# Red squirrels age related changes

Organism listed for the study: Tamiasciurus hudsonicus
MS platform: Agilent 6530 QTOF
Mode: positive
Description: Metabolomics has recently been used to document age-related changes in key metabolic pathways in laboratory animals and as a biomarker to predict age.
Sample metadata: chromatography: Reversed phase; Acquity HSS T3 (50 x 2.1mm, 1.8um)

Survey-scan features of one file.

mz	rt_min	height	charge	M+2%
840.581	24.85	3.2e3	1	-
787.061	24.85	3.2e3	-	-
784.056	24.85	6.2e3	1	-
793.046	24.85	3.8e3	1	-
819.607	24.86	6.3e3	-	-
781.062	24.87	3.8e3	-	-
771.575	24.92	5.3e3	2	-
718.540	24.92	4.3e3	1	-
779.560	24.93	1.9e4	2	-
788.544	24.93	9.0e3	2	-
781.060	24.93	4.6e3	-	-
478.330	24.94	1.8e4	1	-
780.570	24.94	1.7e4	1	-
339.183	24.94	8.9e3	1	40
785.583	24.94	8.6e3	-	-
421.268	24.94	4.8e3	2	-
407.758	24.94	4.7e3	2	-
787.551	24.94	3.1e3	2	-
726.544	24.95	8.2e3	1	15
804.565	24.95	5.8e3	2	-
844.546	24.95	3.6e3	-	-
733.622	24.95	1.5e4	1	14
758.583	24.95	8.3e3	1	-
807.573	24.95	3.8e3	2	-
797.065	24.97	4.7e3	-	-
755.603	24.97	4.5e3	-	-
807.587	24.97	3.8e3	-	-
805.608	24.98	8.8e3	-	-
425.767	24.98	7.7e3	2	-
748.579	24.98	6.4e3	1	-
806.595	24.98	6.4e3	-	-
820.069	24.98	3.7e3	-	-
426.765	24.98	3.4e3	2	-
416.779	24.99	1.3e4	2	-
817.064	24.99	6.6e3	-	-
437.777	24.99	4.1e3	2	-
842.563	24.99	3.2e3	2	-
825.558	24.99	3.1e3	2	-
436.778	25.00	1.9e4	2	-
834.075	25.00	4.7e3	-	-
